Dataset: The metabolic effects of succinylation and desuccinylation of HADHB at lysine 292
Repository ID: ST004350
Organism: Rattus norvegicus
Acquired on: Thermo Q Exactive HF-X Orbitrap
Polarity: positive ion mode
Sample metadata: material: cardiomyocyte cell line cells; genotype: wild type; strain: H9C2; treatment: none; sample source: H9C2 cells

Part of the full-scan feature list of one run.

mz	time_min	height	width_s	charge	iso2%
158.867	7.20	1.2e6	4	-	-
170.854	7.20	7.9e5	5	-	-
414.319	7.21	7.6e6	6	1	-
574.435	7.21	7.3e6	5	1	-
618.462	7.21	7.2e6	5	1	-
366.320	7.21	3.3e6	4	-	-
349.295	7.21	2.9e6	5	-	-
419.275	7.21	2.8e6	8	-	-
136.596	7.21	2.5e6	5	-	-
247.206	7.21	2.3e6	6	-	-
121.065	7.21	2.0e6	5	-	-
136.603	7.21	1.8e6	4	-	-
147.854	7.21	1.5e6	4	-	-
763.548	7.21	1.4e6	7	-	-
147.860	7.21	1.3e6	4	-	-
136.847	7.21	1.3e6	4	-	-
136.853	7.21	9.0e5	4	-	-
485.345	7.23	8.7e6	6	1	-
441.318	7.23	4.7e6	6	-	-
397.294	7.23	2.5e6	7	-	-
371.277	7.23	2.5e6	5	-	-
291.232	7.23	1.7e6	5	-	-
125.590	7.23	1.2e6	5	-	-
530.414	7.24	4.7e6	5	1	-
464.303	7.24	3.9e6	7	-	-
485.288	7.24	2.9e6	3	-	-
486.381	7.24	2.6e6	5	-	-
479.277	7.24	2.3e6	10	-	-
148.842	7.24	9.4e5	5	-	-
523.300	7.25	7.1e6	9	-	-
336.311	7.25	3.6e6	13	1	-
904.683	7.25	3.2e6	5	1	-
731.609	7.25	1.9e6	9	-	-
440.359	7.25	1.8e6	5	-	-
525.304	7.25	7.6e5	8	-	-
284.294	7.26	2.6e6	5	-	-
396.332	7.26	1.6e6	5	-	-
748.520	7.26	9.6e5	5	-	-
690.543	7.26	8.2e5	5	-	-
335.278	7.26	8.2e5	5	-	-
524.375	7.26	7.9e5	5	-	-
904.697	7.28	3.5e6	10	1	-
735.565	7.28	2.9e6	10	-	-
909.640	7.28	1.5e6	10	-	-
417.377	7.28	1.3e6	8	-	-
744.589	7.28	8.9e5	11	-	-
860.671	7.29	7.8e6	7	1	19
706.537	7.29	3.5e6	10	-	-
881.591	7.29	1.4e6	5	-	-
748.586	7.29	1.0e6	6	-	-
718.531	7.29	9.8e5	9	-	-
868.599	7.29	7.5e5	5	-	-
736.519	7.30	4.6e6	7	1	-
780.541	7.30	4.5e6	7	1	-
865.625	7.30	3.5e6	8	1	22
824.575	7.30	1.7e6	5	1	-
730.531	7.30	1.5e6	8	-	-
741.467	7.30	1.3e6	5	1	-
794.600	7.30	8.1e5	7	-	-
692.495	7.32	6.6e6	6	1	-
124.087	7.32	2.5e6	5	-	-
697.453	7.32	1.7e6	7	1	-
755.537	7.32	1.2e6	8	-	-
768.590	7.32	8.7e5	13	-	-
373.251	7.32	8.7e5	5	-	-
368.353	7.32	8.0e5	10	-	-
604.443	7.33	8.2e6	6	1	9
648.467	7.33	7.8e6	7	1	-
653.424	7.33	2.1e6	6	1	-
565.375	7.33	1.9e6	6	1	-
625.371	7.33	1.2e6	5	1	-
820.599	7.33	1.1e6	5	-	-
768.533	7.33	1.0e6	8	-	-
772.587	7.33	9.7e5	4	1	-
560.414	7.34	6.6e6	7	1	-
516.391	7.34	3.9e6	6	1	-
776.565	7.34	2.5e6	7	-	-
609.395	7.34	2.4e6	5	1	14
521.346	7.34	1.9e6	5	1	-
472.365	7.34	1.3e6	6	-	-
669.400	7.34	1.1e6	6	-	-
763.607	7.34	9.4e5	17	-	-
821.598	7.35	7.0e6	8	1	13
693.483	7.35	3.0e6	4	-	-
737.508	7.35	1.8e6	3	-	-
358.368	7.35	9.5e5	26	-	-
581.344	7.35	8.5e5	5	-	-
644.496	7.37	7.8e6	5	1	-
688.522	7.37	6.9e6	5	1	14
837.562	7.37	1.8e6	8	1	20
709.448	7.37	1.3e6	4	1	-
665.421	7.38	1.5e6	5	1	-
428.373	7.38	1.0e6	11	1	-
600.467	7.39	6.8e6	5	1	7
468.390	7.39	5.8e6	5	1	4
621.398	7.39	1.3e6	5	-	-
556.440	7.40	8.4e6	5	1	9
473.341	7.40	3.6e6	5	1	-
605.420	7.40	2.5e6	4	-	-
577.374	7.40	1.9e6	4	1	-
